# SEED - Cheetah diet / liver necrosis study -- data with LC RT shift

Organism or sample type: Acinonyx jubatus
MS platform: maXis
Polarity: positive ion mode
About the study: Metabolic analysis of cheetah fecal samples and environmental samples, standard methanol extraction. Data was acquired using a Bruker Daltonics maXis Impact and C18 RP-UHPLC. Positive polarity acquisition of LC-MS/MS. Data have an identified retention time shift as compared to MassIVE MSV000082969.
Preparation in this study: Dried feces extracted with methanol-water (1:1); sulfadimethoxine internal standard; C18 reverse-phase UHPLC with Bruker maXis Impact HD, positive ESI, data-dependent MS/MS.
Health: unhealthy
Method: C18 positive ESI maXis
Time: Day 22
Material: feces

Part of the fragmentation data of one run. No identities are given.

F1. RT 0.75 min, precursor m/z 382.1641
(84.9585,7)
(138.0200,7)
(156.0319,10)
(166.0609,6)
(184.0284,100)
(185.0308,5)
(202.0383,75)
(203.0405,7)
(220.0479,24)
(283.0973,18)

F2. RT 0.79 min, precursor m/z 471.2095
(122.0614,9)
(132.0644,7)
(166.0488,9)
(179.0750,4)
(195.0757,56)
(196.0788,11)
(213.0788,5)
(223.0705,100)
(224.0737,14)
(294.1466,6)
(295.1482,5)
(322.1415,7)

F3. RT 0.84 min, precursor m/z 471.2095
(122.0586,6)
(132.0643,14)
(133.0710,4)
(166.0488,5)
(195.0765,87)
(196.0767,7)
(223.0702,100)
(224.0690,10)
(227.1091,6)
(231.1325,6)
(294.1414,7)
(322.1401,5)
(468.2918,5)

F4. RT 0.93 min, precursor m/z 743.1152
(105.0689,12)
(122.0971,17)
(622.0280,100)
(623.0341,17)
(644.0112,29)
(645.0027,4)

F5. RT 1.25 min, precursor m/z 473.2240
(116.0705,22)
(195.0745,52)
(196.0797,6)
(223.0701,100)
(224.0754,17)
(230.1409,5)
(294.1461,10)

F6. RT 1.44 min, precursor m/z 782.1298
(144.0806,100)
(145.0833,14)
(161.1075,19)
(622.0305,16)
(623.0328,4)

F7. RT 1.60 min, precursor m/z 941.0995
(320.0185,4)
(320.0774,100)
(321.0764,24)
(322.0719,6)
(644.0080,25)

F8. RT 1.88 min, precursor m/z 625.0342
(477.9910,5)
(540.0073,14)
(622.0287,100)
(623.0324,17)

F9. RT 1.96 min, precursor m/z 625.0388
(477.9887,5)
(540.0063,13)
(622.0287,100)
(623.0317,17)

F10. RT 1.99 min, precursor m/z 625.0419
(477.9898,5)
(540.0065,11)
(622.0287,100)
(623.0311,18)

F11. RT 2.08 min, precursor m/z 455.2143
(116.0698,7)
(122.0605,4)
(195.0757,59)
(196.0782,10)
(223.0697,100)
(224.0748,13)
(294.1446,7)
(322.1413,7)

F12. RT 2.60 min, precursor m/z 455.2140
(116.0698,15)
(195.0757,68)
(196.0783,6)
(223.0710,100)
(224.0735,11)
(294.1440,10)
(322.1394,6)

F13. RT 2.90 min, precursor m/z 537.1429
(185.0912,5)
(205.0172,89)
(206.0191,10)
(223.0276,100)
(224.0307,11)
(233.0952,10)
(241.0380,76)
(242.0409,7)
(259.0479,12)
(261.0896,7)
(371.0794,55)
(372.0835,12)
(389.0901,9)

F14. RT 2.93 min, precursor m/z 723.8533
(72.0813,8)
(136.0755,68)
(137.0793,8)
(169.0977,12)
(173.0933,9)
(175.1191,12)
(214.1184,12)
(235.1432,97)
(236.1473,19)
(263.1385,100)
(264.1424,17)
(327.1682,9)
(362.2061,15)
(431.2295,8)
(486.2322,29)
(486.7300,16)
(526.2240,8)
(609.2881,10)

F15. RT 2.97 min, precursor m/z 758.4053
(155.0821,6)
(175.0394,6)
(207.0654,17)
(216.0988,39)
(228.1316,7)
(246.1426,10)
(295.1414,13)
(301.0902,6)
(313.1477,10)
(329.1811,12)
(333.1801,10)
(412.2147,8)
(413.1949,8)
(430.2280,100)
(431.2307,25)
(432.2344,6)
(543.3101,13)
(758.4137,13)

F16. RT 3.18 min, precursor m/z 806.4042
(120.0787,7)
(173.0940,13)
(175.1065,8)
(228.1331,18)
(229.1188,18)
(233.1275,20)
(246.1443,32)
(261.1234,26)
(265.1298,7)
(301.1467,17)
(329.1803,8)
(389.1800,56)
(390.1868,8)
(409.2107,12)
(506.2614,100)
(507.2604,32)
(605.3241,10)
(806.4031,17)

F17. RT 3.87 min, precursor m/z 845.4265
(70.0629,5)
(86.0959,8)
(173.0931,7)
(203.1020,100)
(204.1050,12)
(229.1529,5)
(230.1120,4)
(234.1257,12)
(245.1322,4)
(262.1175,9)
(301.1465,5)
(316.1842,8)
(329.1718,4)
(358.1707,4)
(375.2031,16)
(580.7845,5)
(672.3024,4)

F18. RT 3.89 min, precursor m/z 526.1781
(115.0859,4)
(120.0796,5)
(196.9425,8)
(387.1884,18)
(388.1918,5)
(401.1868,4)
(405.1980,8)
(423.2027,9)
(485.1508,49)
(486.1590,13)
(487.1505,7)
(503.1613,100)
(504.1624,28)
(505.1685,6)
(507.1539,5)
(523.3677,8)

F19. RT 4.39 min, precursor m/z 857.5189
(355.2635,9)
(373.2731,5)
(411.2229,4)
(429.2357,12)
(430.2348,5)
(431.2785,8)
(445.2600,5)
(447.2653,23)
(448.2711,6)
(465.2522,10)
(465.2758,9)
(483.2613,5)
(530.2940,7)
(771.4921,6)
(837.5197,13)
(838.5236,9)
(855.5298,100)

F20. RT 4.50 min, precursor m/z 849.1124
(271.0597,77)
(272.0663,7)
(309.0052,23)
(327.0151,20)
(339.2697,9)
(345.0273,26)
(363.0374,50)
(364.0393,7)
(464.2819,100)
(465.2843,23)
(466.2925,9)
(482.2913,11)
(565.0675,6)
(579.0601,76)
(580.0631,27)
(581.0629,7)
(597.0689,35)
(598.0779,17)

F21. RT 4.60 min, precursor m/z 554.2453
(356.2709,5)
(413.2693,6)
(463.2403,6)
(498.3755,5)
(499.2539,4)
(503.2566,4)
(518.2293,5)
(536.2379,15)
(537.2490,5)
(551.3425,8)
(552.3615,7)
(554.2476,100)

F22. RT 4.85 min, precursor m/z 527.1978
(159.1185,8)
(355.2598,11)
(393.2110,53)
(394.2140,16)
(411.2201,85)
(412.2209,18)
(415.2189,8)
(429.2347,39)
(430.2348,18)
(447.2393,22)
(463.2326,8)
(465.2547,21)
(474.3384,13)
(491.1835,13)
(492.1882,9)
(509.1916,25)
(510.1947,8)
(527.1976,100)

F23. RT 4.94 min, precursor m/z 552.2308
(136.9189,11)
(147.1174,13)
(393.2078,17)
(395.2281,77)
(396.2285,30)
(411.2243,34)
(413.2358,100)
(414.2393,23)
(429.2310,12)
(431.2492,39)
(491.1723,11)
(493.1935,81)
(494.1964,24)
(509.1920,11)
(511.2023,52)
(512.2181,14)
(527.1985,12)
(549.3475,12)

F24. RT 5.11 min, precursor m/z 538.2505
(148.0061,3)
(227.1803,2)
(502.2301,15)
(503.2362,3)
(504.2181,2)
(520.2401,22)
(521.2439,9)
(538.2518,100)

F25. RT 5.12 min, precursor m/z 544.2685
(339.2656,5)
(447.2435,4)
(508.2340,4)
(526.2584,5)
(528.2502,5)
(541.2612,4)
(542.2447,7)
(544.2678,100)

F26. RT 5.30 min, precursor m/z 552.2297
(163.1484,5)
(175.1057,6)
(395.2255,63)
(396.2301,17)
(413.2353,81)
(414.2399,29)
(431.2448,33)
(432.2507,12)
(449.2619,6)
(493.1929,83)
(494.1959,24)
(495.1866,5)
(511.2040,100)
(512.2067,24)
(513.2017,7)
(529.2138,55)
(530.2183,18)
(547.2217,8)

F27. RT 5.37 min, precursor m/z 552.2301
(175.1475,7)
(395.2260,100)
(396.2282,23)
(397.2698,7)
(413.2357,97)
(414.2420,20)
(431.2468,40)
(432.2546,12)
(449.2541,16)
(450.2655,9)
(493.1934,87)
(494.1949,22)
(511.2038,98)
(512.2090,27)
(513.2032,17)
(529.2131,75)
(530.2156,27)
(547.2260,23)

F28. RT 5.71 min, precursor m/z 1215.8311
(823.5400,100)
(824.5433,53)
(825.5459,15)

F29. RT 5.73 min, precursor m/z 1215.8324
(435.2474,4)
(820.5101,5)
(821.5230,59)
(822.5262,34)
(823.5389,100)
(824.5433,48)
(825.5435,15)

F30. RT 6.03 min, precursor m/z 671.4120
(140.0663,7)
(671.4131,100)
